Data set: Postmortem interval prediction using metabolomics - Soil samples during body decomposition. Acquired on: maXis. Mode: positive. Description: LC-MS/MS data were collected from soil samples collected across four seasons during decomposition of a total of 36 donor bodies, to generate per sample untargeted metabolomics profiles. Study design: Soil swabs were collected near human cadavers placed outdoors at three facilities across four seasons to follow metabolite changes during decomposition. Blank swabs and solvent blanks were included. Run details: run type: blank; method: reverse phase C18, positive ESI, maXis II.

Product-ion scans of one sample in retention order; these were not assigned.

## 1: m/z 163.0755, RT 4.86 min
1) 105.0239 <93>
2) 105.0408 <100>
3) 106.0356 <59>

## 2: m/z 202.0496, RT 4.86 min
1) 134.1669 <2>
2) 183.1032 <8>
3) 202.0495 <100>

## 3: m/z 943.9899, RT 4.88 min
1) 234.0201 <76>
2) 337.1065 <100>
3) 367.1452 <95>
4) 419.9434 <83>
5) 451.4859 <100>
6) 478.8886 <62>
7) 483.0489 <98>
8) 621.9131 <62>
9) 634.2199 <63>
10) 662.4103 <57>
11) 677.8780 <73>
12) 700.9957 <89>
13) 832.9625 <65>
14) 901.8884 <92>

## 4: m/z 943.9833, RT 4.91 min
1) 312.7717 <10>
2) 340.9843 <8>
3) 392.0990 <7>
4) 400.0559 <11>
5) 404.9916 <7>
6) 406.7163 <10>
7) 468.0586 <11>
8) 535.1792 <8>
9) 626.0050 <9>
10) 665.3649 <10>
11) 737.1185 <13>
12) 781.0379 <9>
13) 824.1346 <7>
14) 943.9893 <100>

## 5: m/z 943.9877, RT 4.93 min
1) 304.9948 <11>
2) 337.1139 <14>
3) 366.1248 <10>
4) 395.1617 <19>
5) 447.9961 <11>
6) 515.2812 <17>
7) 523.1915 <12>
8) 580.1564 <11>
9) 626.9552 <9>
10) 664.3501 <9>
11) 680.7275 <14>
12) 702.6160 <9>
13) 731.2272 <14>
14) 944.0016 <100>

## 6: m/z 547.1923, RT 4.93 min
1) 164.9306 <5>
2) 233.0830 <11>
3) 235.0781 <7>
4) 266.9301 <5>
5) 328.0656 <6>
6) 337.0441 <9>
7) 337.1056 <100>
8) 338.0487 <11>
9) 338.0999 <45>
10) 339.1237 <4>
11) 359.2148 <6>
12) 365.1183 <5>
13) 375.0772 <8>
14) 422.1946 <4>

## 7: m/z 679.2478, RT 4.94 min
1) 337.1058 <51>
2) 338.1022 <10>
3) 365.1349 <100>
4) 366.1351 <22>

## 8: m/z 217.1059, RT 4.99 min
1) 105.0337 <56>
2) 106.0307 <20>
3) 155.0074 <8>
4) 178.9565 <33>
5) 178.9916 <13>
6) 179.7823 <6>
7) 183.0310 <18>
8) 188.9486 <17>
9) 201.0921 <21>
10) 202.1662 <19>
11) 215.0213 <69>
12) 217.1060 <100>

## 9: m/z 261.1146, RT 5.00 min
1) 179.0329 <12>
2) 187.1353 <10>
3) 204.0334 <11>
4) 208.9747 <8>
5) 215.0217 <6>
6) 235.0228 <7>
7) 261.1129 <100>

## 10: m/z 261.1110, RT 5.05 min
1) 203.0371 <100>

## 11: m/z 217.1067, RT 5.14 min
1) 105.0332 <100>
2) 197.0227 <18>
3) 204.0447 <21>
4) 207.0579 <19>
5) 215.0151 <6>
6) 215.0262 <8>
7) 217.1106 <38>

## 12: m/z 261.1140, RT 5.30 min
1) 109.0657 <17>
2) 215.0170 <15>
3) 232.0995 <8>
4) 232.2499 <15>
5) 247.0706 <16>
6) 261.1133 <100>

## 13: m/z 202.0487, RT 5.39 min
1) 82.0141 <11>
2) 103.0807 <5>
3) 106.0446 <6>
4) 135.1192 <10>
5) 149.1425 <10>
6) 190.8265 <4>
7) 202.0490 <100>

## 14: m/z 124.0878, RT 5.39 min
1) 124.0432 <18>
2) 124.0894 <100>

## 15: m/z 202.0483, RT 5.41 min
1) 175.0452 <16>
2) 202.0474 <100>

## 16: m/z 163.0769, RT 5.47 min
1) 105.0337 <100>
2) 106.0438 <17>
3) 117.9862 <16>
4) 118.0566 <22>
5) 163.0777 <77>

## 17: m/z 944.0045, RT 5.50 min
1) 164.9052 <69>
2) 250.9091 <72>
3) 309.0078 <61>
4) 337.0856 <91>
5) 338.1034 <100>
6) 339.1947 <72>
7) 351.2023 <63>
8) 446.9912 <67>
9) 459.1122 <81>
10) 480.4930 <75>
11) 517.0297 <90>
12) 636.2703 <60>
13) 773.4868 <66>
14) 872.2145 <72>

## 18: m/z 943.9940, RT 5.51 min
1) 338.0954 <8>
2) 406.9991 <12>
3) 495.8870 <5>
4) 507.0624 <5>
5) 565.0338 <8>
6) 630.1247 <10>
7) 654.1587 <12>
8) 800.0545 <6>
9) 855.6793 <8>
10) 859.2303 <7>
11) 861.9954 <6>
12) 883.0927 <9>
13) 901.9919 <10>
14) 943.9885 <100>

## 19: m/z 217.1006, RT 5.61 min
1) 105.0110 <18>
2) 105.0345 <100>
3) 105.1298 <5>
4) 106.0366 <24>
5) 179.0058 <11>
6) 181.0076 <17>
7) 182.0900 <19>
8) 195.0417 <23>
9) 197.0098 <15>
10) 197.0266 <13>
11) 204.0378 <22>
12) 215.0333 <27>

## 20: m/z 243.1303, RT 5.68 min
1) 80.9464 <100>
2) 203.0330 <69>
3) 219.0307 <81>
4) 227.1963 <54>

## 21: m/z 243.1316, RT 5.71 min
1) 152.1302 <2>
2) 171.1020 <4>
3) 187.0822 <11>
4) 203.0259 <6>
5) 207.0224 <7>
6) 227.1966 <3>
7) 243.1330 <100>

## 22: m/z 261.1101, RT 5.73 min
1) 153.1266 <96>
2) 201.0314 <100>
3) 259.1228 <67>

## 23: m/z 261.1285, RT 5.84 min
1) 125.0944 <100>
2) 178.9921 <23>
3) 245.1328 <96>
4) 251.0801 <93>

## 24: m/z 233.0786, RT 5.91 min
1) 210.8616 <14>
2) 233.0775 <100>

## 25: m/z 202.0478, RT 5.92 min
1) 133.0396 <20>
2) 189.0785 <17>
3) 202.0469 <100>

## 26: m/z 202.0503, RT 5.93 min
1) 97.0998 <10>
2) 105.0774 <11>
3) 178.9688 <6>
4) 183.1066 <6>
5) 183.1342 <8>
6) 199.0643 <8>
7) 202.0482 <100>

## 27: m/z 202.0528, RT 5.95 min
1) 123.0553 <80>
2) 176.9594 <100>

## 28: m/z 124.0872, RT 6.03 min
1) 95.0792 <20>
2) 115.9571 <17>
3) 124.0854 <100>

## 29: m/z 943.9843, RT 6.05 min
1) 237.1341 <11>
2) 289.1813 <13>
3) 312.9784 <11>
4) 314.7942 <16>
5) 317.1644 <14>
6) 337.0968 <12>
7) 338.1133 <10>
8) 339.1119 <13>
9) 365.1167 <11>
10) 365.1587 <9>
11) 454.8581 <15>
12) 583.2190 <10>
13) 682.9283 <11>
14) 943.9958 <100>

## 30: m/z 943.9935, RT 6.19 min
1) 337.0661 <90>
2) 337.1071 <90>
3) 447.0982 <100>
4) 453.1589 <78>
5) 463.2381 <90>
6) 545.6716 <65>
7) 591.2420 <69>
8) 600.0679 <65>
9) 627.4550 <67>
10) 639.9644 <76>
11) 663.2560 <96>
12) 665.3767 <76>
13) 681.8077 <69>
14) 702.1503 <76>
